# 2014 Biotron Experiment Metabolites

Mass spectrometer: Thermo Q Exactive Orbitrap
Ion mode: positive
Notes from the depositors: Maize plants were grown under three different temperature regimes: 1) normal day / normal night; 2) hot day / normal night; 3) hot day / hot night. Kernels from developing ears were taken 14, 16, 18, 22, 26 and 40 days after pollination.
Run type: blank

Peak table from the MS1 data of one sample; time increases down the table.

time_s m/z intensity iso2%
1 156.0659 7.7e4 -
1 167.1122 7.3e4 -
1 108.0324 7.3e4 -
2 107.0494 1.2e5 -
2 164.1016 7.0e4 -
2 109.0402 3.3e5 -
2 137.0862 1.7e5 -
2 97.0767 1.5e5 -
2 124.0269 1.1e5 -
2 82.0425 1.0e5 -
2 117.0553 9.5e4 -
2 149.1207 8.8e4 -
2 81.0650 8.2e4 -
2 139.1121 7.3e4 -
2 97.0641 6.4e4 -
2 81.0332 6.4e4 -
2 214.0899 5.5e4 -
3 123.1152 3.9e5 -
3 135.1205 3.0e5 -
3 94.0771 2.6e5 -
3 173.0823 2.0e5 -
3 151.0892 1.4e5 -
3 162.0898 1.2e5 -
3 96.0689 1.1e5 -
3 127.0143 8.2e4 -
3 107.0898 7.6e4 -
3 89.0605 5.4e4 -
3 152.1058 3.0e5 -
3 163.0891 1.5e5 -
3 99.0797 7.8e4 -
3 150.1028 6.0e4 -
3 200.0932 1.3e5 -
3 107.0499 8.2e4 -
3 161.0379 6.7e4 -
3 207.0876 6.5e4 -
4 123.1166 3.2e5 -
4 149.0353 2.1e5 -
4 135.1219 2.1e5 -
4 161.0294 1.9e5 -
4 149.1319 1.6e5 -
4 161.1377 1.5e5 -
4 164.1058 7.2e4 -
4 107.0908 6.5e4 -
4 156.0771 1.4e5 -
4 185.0783 4.2e5 -
4 140.0821 3.8e5 -
4 151.0981 3.8e5 -
4 151.0617 3.6e5 -
4 140.1073 3.5e5 -
4 96.0563 3.5e5 -
4 166.0978 3.3e5 -
4 143.0817 2.9e5 -
4 180.0886 2.7e5 -
5 116.0459 4.6e5 -
5 138.0665 4.1e5 -
5 109.0517 3.9e5 -
5 123.0922 3.7e5 -
5 109.0767 3.6e5 -
5 90.0921 3.2e5 -
5 125.0461 3.2e5 -
5 117.0663 2.9e5 -
5 70.0409 2.6e5 -
5 122.0466 2.4e5 -
5 150.0664 1.4e5 -
5 99.0112 4.8e5 -
5 142.9603 4.4e5 -
5 123.0492 3.3e5 -
5 119.5276 3.2e5 -
5 104.0461 2.1e5 -
6 167.9988 4.8e5 -
6 138.4956 4.7e5 -
6 249.9389 4.7e5 -
6 88.0401 4.1e5 -
6 190.9932 3.6e5 -
6 86.0245 3.4e5 -
6 96.0451 3.2e5 -
6 282.9105 3.2e5 -
6 157.9741 2.9e5 -
6 267.9019 2.9e5 -
6 152.0709 2.6e5 -
6 247.9434 2.5e5 -
6 94.0408 2.5e5 -
6 193.9891 2.5e5 -
6 276.8966 2.1e5 -
6 164.9943 2.1e5 -
6 158.9726 2.0e5 -
6 174.9535 2.0e5 -
6 132.0040 1.7e5 -
6 172.0970 1.7e5 -
6 73.0406 1.7e5 -
6 188.0920 1.6e5 -
6 190.9793 1.6e5 -
6 304.8922 1.6e5 -
6 146.0815 1.2e5 -
6 158.1179 1.2e5 -
6 144.0658 4.8e5 -
6 127.0506 4.7e5 -
6 112.0762 4.6e5 -
6 204.0870 4.6e5 -
6 103.0508 4.5e5 -
6 100.0764 4.4e5 -
6 186.0764 4.3e5 -
6 130.0866 3.5e5 -
6 98.0608 3.5e5 -
6 110.0606 3.4e5 -
6 75.0562 3.3e5 -
6 140.0709 3.3e5 -
6 137.0600 3.3e5 -
6 129.0662 3.2e5 -
6 126.0918 3.0e5 -
6 127.0869 2.9e5 -
6 168.0656 2.9e5 -
6 128.1074 2.9e5 -
6 165.9832 2.8e5 -
6 138.0554 2.8e5 -
6 154.0865 2.7e5 -
6 156.0657 2.7e5 -
6 141.0661 2.4e5 -
6 178.9910 2.3e5 -
6 91.0282 2.2e5 -
6 158.0814 2.2e5 -
6 72.0453 2.2e5 -
6 130.1230 2.1e5 -
6 137.0713 2.0e5 -
6 139.0504 2.0e5 -
6 154.0502 1.9e5 -
6 111.5413 1.8e5 -
6 125.0350 1.8e5 -
6 136.0507 1.8e5 -
6 123.0445 1.8e5 -
6 186.9564 1.6e5 -
6 136.0760 1.5e5 -
6 214.0040 1.5e5 -
6 202.0713 1.5e5 -
6 184.0607 1.4e5 -
6 150.0554 1.4e5 -
6 143.0343 1.3e5 -
6 227.9828 1.3e5 -
6 130.9668 1.3e5 -
6 161.0031 1.1e5 -
6 154.1228 1.1e5 -
6 171.0348 1.0e5 -
6 150.0916 9.7e4 -
6 89.0353 2.1e5 -
6 130.0083 1.9e5 -
6 136.0396 1.3e5 -
6 174.0764 8.2e4 -
7 84.0452 4.0e5 -
7 218.9844 2.0e5 -
7 168.0770 6.5e4 -
7 121.0400 1.4e5 -
7 157.0611 1.0e5 -
7 149.0304 7.7e4 -
7 197.1538 5.5e4 -
7 193.9738 3.4e5 -
7 108.0450 2.8e5 -
7 181.0090 9.4e4 -
7 235.9623 4.9e4 -
8 80.0503 2.4e5 -
8 177.9578 5.8e4 -
8 99.0923 7.6e4 -
8 95.0863 1.5e5 -
8 82.5379 1.1e5 -
8 109.0403 7.8e4 -
8 125.0907 6.2e4 -
9 83.0500 1.9e5 -
9 93.0221 1.6e5 -
9 132.0659 1.2e5 -
9 255.9443 1.1e5 -
9 113.0967 4.0e5 -
9 76.0401 3.6e5 -
9 97.0655 3.4e5 -
9 158.0030 3.1e5 -
9 121.0653 3.0e5 -
9 163.0459 2.9e5 -
9 123.0669 1.1e5 -
9 161.0504 1.1e5 -
9 183.1383 7.2e4 -
9 101.0967 5.5e4 -
9 135.0807 4.5e4 -
9 135.0557 2.9e5 -
9 81.0707 2.0e5 -
9 116.0348 6.2e4 -
10 71.0613 7.1e4 -
10 167.1432 5.0e4 -
10 146.0194 4.3e4 -
10 111.0809 4.6e5 -
10 125.0601 3.4e5 -
10 139.1119 2.3e5 -
10 141.1276 2.0e5 -
10 165.0417 1.4e5 -
10 173.0817 7.6e4 -
10 187.0966 6.6e4 -
10 172.0605 6.2e4 -
10 279.9246 6.0e4 -
10 136.0218 5.3e4 -
10 118.0504 2.9e5 -
10 123.1173 1.1e5 -
10 117.0915 7.8e4 -
10 95.0192 4.9e4 -
